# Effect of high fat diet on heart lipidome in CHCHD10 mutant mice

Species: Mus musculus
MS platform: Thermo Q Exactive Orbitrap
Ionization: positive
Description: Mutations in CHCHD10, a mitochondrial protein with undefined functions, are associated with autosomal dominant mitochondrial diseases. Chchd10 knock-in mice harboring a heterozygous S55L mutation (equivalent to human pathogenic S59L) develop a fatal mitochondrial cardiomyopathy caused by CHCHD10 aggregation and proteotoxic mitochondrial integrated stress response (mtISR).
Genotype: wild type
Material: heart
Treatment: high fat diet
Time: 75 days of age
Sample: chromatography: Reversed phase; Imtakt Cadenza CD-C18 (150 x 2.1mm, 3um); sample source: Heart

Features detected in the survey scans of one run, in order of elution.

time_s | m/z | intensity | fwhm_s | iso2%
1279 | 678.567 | 3.7e5 | 6 | -
1281 | 671.560 | 1.7e6 | 10 | -
1281 | 672.592 | 8.3e5 | 8 | -
1281 | 697.575 | 4.3e5 | 10 | -
1281 | 668.617 | 3.9e5 | 6 | -
1281 | 895.682 | 3.9e5 | 8 | -
1281 | 1167.780 | 3.5e5 | 6 | -
1282 | 912.706 | 2.9e6 | 11 | 22
1282 | 646.576 | 2.4e6 | 8 | -
1282 | 830.602 | 1.8e6 | 10 | -
1282 | 655.565 | 9.2e5 | 8 | -
1282 | 569.514 | 8.1e5 | 10 | -
1282 | 702.488 | 7.9e5 | 14 | -
1282 | 917.662 | 6.5e5 | 14 | -
1282 | 265.252 | 4.3e5 | 8 | -
1283 | 776.652 | 6.9e6 | 11 | 15
1283 | 651.531 | 1.5e6 | 8 | -
1283 | 725.396 | 1.1e6 | 10 | -
1283 | 918.698 | 1.1e6 | 10 | -
1283 | 654.602 | 6.9e5 | 10 | -
1283 | 854.602 | 6.3e5 | 12 | -
1283 | 287.237 | 3.8e5 | 11 | -
1283 | 862.654 | 3.3e5 | 6 | -
1284 | 856.677 | 1.1e6 | 10 | -
1284 | 711.514 | 1.0e6 | 14 | -
1284 | 853.687 | 5.9e5 | 11 | -
1284 | 694.634 | 5.0e5 | 15 | -
1284 | 798.634 | 4.9e5 | 8 | -
1285 | 680.618 | 1.5e6 | 18 | -
1285 | 538.556 | 3.1e5 | 10 | -
1285 | 722.665 | 3.0e5 | 13 | -
1287 | 728.504 | 1.3e6 | 18 | -
1287 | 701.485 | 3.5e5 | 15 | -
1288 | 598.559 | 3.5e5 | 6 | -
1288 | 1072.327 | 3.0e5 | 7 | -
1289 | 365.305 | 2.5e6 | 9 | -
1289 | 854.698 | 5.8e5 | 15 | -
1289 | 705.496 | 3.9e5 | 11 | -
1290 | 629.550 | 6.9e6 | 18 | 12
1290 | 746.608 | 5.2e6 | 8 | 19
1290 | 685.516 | 4.3e6 | 9 | 13
1290 | 647.560 | 3.9e6 | 9 | 13
1290 | 810.636 | 2.6e6 | 8 | 9
1290 | 367.320 | 1.8e6 | 11 | -
1290 | 754.520 | 5.9e5 | 8 | -
1290 | 706.634 | 5.6e5 | 9 | -
1290 | 712.609 | 4.4e5 | 13 | -
1290 | 740.618 | 3.6e5 | 13 | -
1291 | 681.686 | 3.4e6 | 8 | 16
1291 | 638.616 | 2.7e6 | 15 | 11
1291 | 558.561 | 2.1e6 | 8 | -
1291 | 652.634 | 2.0e6 | 8 | -
1291 | 974.749 | 1.3e6 | 9 | 25
1291 | 667.668 | 1.2e6 | 9 | -
1291 | 834.635 | 1.2e6 | 8 | -
1291 | 264.268 | 5.7e5 | 9 | -
1291 | 690.649 | 5.1e5 | 15 | -
1291 | 861.675 | 3.1e5 | 19 | -
1291 | 734.568 | 3.0e5 | 26 | -
1293 | 695.702 | 4.1e6 | 9 | 14
1293 | 632.538 | 3.8e6 | 11 | 17
1293 | 1188.156 | 2.4e6 | 7 | 36
1293 | 746.641 | 1.5e6 | 12 | 11
1293 | 684.571 | 9.2e5 | 11 | -
1293 | 747.732 | 8.2e5 | 9 | -
1293 | 733.717 | 7.1e5 | 11 | -
1293 | 996.731 | 7.1e5 | 8 | -
1293 | 681.623 | 6.6e5 | 19 | -
1293 | 552.572 | 6.0e5 | 9 | -
1293 | 772.656 | 4.7e5 | 11 | -
1293 | 701.542 | 4.7e5 | 9 | -
1293 | 1193.797 | 3.9e5 | 16 | -
1293 | 561.524 | 3.6e5 | 11 | -
1294 | 668.594 | 6.7e6 | 12 | 12
1294 | 626.607 | 3.4e5 | 14 | -
1294 | 263.237 | 3.3e5 | 8 | -
1295 | 578.659 | 8.5e5 | 11 | -
1295 | 742.617 | 3.9e5 | 15 | -
1295 | 610.593 | 3.3e5 | 8 | -
1295 | 438.379 | 3.1e5 | 59 | -
1296 | 844.678 | 5.7e6 | 14 | 18
1296 | 818.662 | 5.5e6 | 9 | 28
1296 | 758.605 | 5.5e6 | 12 | -
1296 | 828.683 | 7.8e5 | 12 | -
1296 | 584.577 | 6.6e5 | 9 | -
1296 | 726.624 | 6.6e5 | 16 | -
1296 | 579.535 | 5.0e5 | 9 | -
1296 | 777.562 | 3.2e5 | 28 | -
1297 | 732.589 | 3.0e6 | 8 | 14
1297 | 714.603 | 2.7e6 | 9 | -
1297 | 841.715 | 2.4e6 | 12 | 14
1297 | 707.702 | 1.8e6 | 8 | -
1297 | 721.717 | 1.7e6 | 9 | 16
1297 | 719.559 | 8.8e5 | 8 | -
1297 | 754.571 | 7.0e5 | 9 | -
1297 | 1052.789 | 5.7e5 | 15 | -
1297 | 693.686 | 5.2e5 | 11 | -
1297 | 896.640 | 3.5e5 | 17 | -
1297 | 863.696 | 3.3e5 | 13 | -
1298 | 803.699 | 2.5e6 | 12 | 11
1298 | 894.693 | 2.5e6 | 9 | -
1298 | 658.553 | 2.2e6 | 12 | 17
1298 | 874.653 | 7.7e5 | 11 | -
1298 | 678.650 | 7.6e5 | 9 | -
1298 | 840.644 | 5.3e5 | 13 | -
1298 | 866.660 | 4.4e5 | 19 | 55
1298 | 847.725 | 3.4e5 | 9 | -
1300 | 693.542 | 3.5e6 | 11 | -
1300 | 664.633 | 1.3e6 | 12 | -
1300 | 709.516 | 1.0e6 | 9 | -
1300 | 830.707 | 1.0e6 | 11 | -
1300 | 774.635 | 6.6e5 | 11 | -
1300 | 780.667 | 4.8e5 | 11 | -
1300 | 793.613 | 3.7e5 | 19 | -
1300 | 672.562 | 3.1e5 | 7 | -
1300 | 825.679 | 3.1e5 | 12 | -
1301 | 1026.773 | 1.4e6 | 11 | 31
1301 | 802.634 | 1.2e6 | 12 | 19
1301 | 798.681 | 1.1e6 | 9 | 16
1301 | 1031.728 | 5.1e5 | 9 | -
1301 | 895.639 | 3.3e5 | 13 | -
1301 | 914.616 | 3.0e5 | 9 | -
1302 | 853.654 | 3.3e6 | 8 | 21
1302 | 768.628 | 1.1e6 | 9 | -
1302 | 575.503 | 7.5e5 | 11 | -
1302 | 905.669 | 7.4e5 | 12 | -
1302 | 876.648 | 4.5e5 | 7 | -
1302 | 835.667 | 3.6e5 | 15 | -
1302 | 838.621 | 3.0e5 | 6 | -
1303 | 760.620 | 2.5e6 | 11 | 13
1303 | 922.659 | 2.0e6 | 12 | 20
1303 | 784.620 | 1.3e6 | 13 | -
1303 | 838.183 | 8.7e5 | 8 | -
1303 | 628.552 | 8.7e5 | 12 | -
1303 | 752.639 | 5.9e5 | 18 | 27
1303 | 1024.765 | 3.4e5 | 8 | -
1303 | 743.704 | 3.4e5 | 9 | -
1303 | 598.559 | 2.9e5 | 6 | -
1304 | 783.608 | 5.8e5 | 11 | -
1304 | 779.658 | 4.4e5 | 13 | -
1305 | 870.694 | 4.6e6 | 10 | 15
1305 | 740.642 | 6.8e5 | 10 | -
1307 | 670.577 | 3.3e6 | 10 | -
1307 | 385.273 | 1.7e6 | 10 | -
1307 | 675.532 | 1.2e6 | 8 | -
1307 | 646.577 | 8.6e5 | 13 | -
1307 | 651.532 | 6.7e5 | 13 | -
1307 | 647.502 | 4.9e5 | 8 | -
1307 | 673.517 | 4.6e5 | 8 | -
1307 | 892.675 | 4.2e5 | 7 | -
1307 | 1054.785 | 4.2e5 | 12 | -
1307 | 353.305 | 3.6e5 | 11 | -
1308 | 652.587 | 3.5e6 | 16 | 12
1308 | 626.572 | 2.9e6 | 10 | 8
1308 | 631.527 | 1.8e6 | 10 | -
1308 | 657.543 | 1.7e6 | 14 | -
1308 | 766.656 | 1.3e6 | 10 | 15
1308 | 591.534 | 7.2e5 | 10 | -
1308 | 691.504 | 4.3e5 | 8 | -
1308 | 850.674 | 3.8e5 | 7 | -
1308 | 605.513 | 3.8e5 | 10 | -
1308 | 600.556 | 3.7e5 | 13 | -
1308 | 617.549 | 3.7e5 | 7 | -
1309 | 666.639 | 3.4e6 | 8 | 11
1309 | 688.621 | 1.2e6 | 8 | -
1309 | 792.671 | 9.9e5 | 12 | -
1309 | 389.305 | 6.5e5 | 17 | -
1309 | 1076.789 | 4.1e5 | 11 | -
1310 | 740.616 | 9.4e5 | 8 | -
1310 | 553.390 | 4.3e5 | 80 | -
1310 | 745.571 | 4.0e5 | 8 | -
1310 | 810.682 | 3.1e5 | 11 | -
1311 | 596.598 | 2.5e6 | 8 | 11
1311 | 580.639 | 1.4e6 | 11 | 11
1311 | 618.579 | 5.4e5 | 8 | -
1311 | 784.665 | 5.0e5 | 14 | 30
1311 | 786.636 | 4.3e5 | 13 | -
1313 | 721.574 | 2.0e6 | 11 | 13
1313 | 683.559 | 3.4e5 | 10 | -
1314 | 716.619 | 5.0e6 | 10 | 13
1314 | 714.604 | 1.5e6 | 8 | -
1314 | 852.647 | 8.9e5 | 10 | -
1314 | 678.603 | 7.5e5 | 10 | -
1314 | 719.559 | 5.6e5 | 8 | -
1314 | 737.548 | 5.6e5 | 12 | -
1314 | 699.592 | 3.9e5 | 12 | -
1315 | 695.558 | 5.7e6 | 10 | 13
1315 | 640.624 | 3.4e6 | 12 | 8
1315 | 655.566 | 2.2e6 | 10 | -
1315 | 672.593 | 1.9e6 | 13 | -
1315 | 677.548 | 1.5e6 | 12 | -
1315 | 711.533 | 1.2e6 | 10 | 19
1315 | 662.605 | 1.0e6 | 12 | -
1315 | 695.701 | 7.2e5 | 7 | -
1315 | 674.578 | 5.1e5 | 10 | -
1315 | 652.633 | 4.8e5 | 10 | -
1315 | 832.676 | 4.5e5 | 11 | -
1315 | 660.630 | 4.4e5 | 10 | -
1316 | 709.718 | 8.3e5 | 8 | -
1317 | 653.548 | 1.3e6 | 10 | -
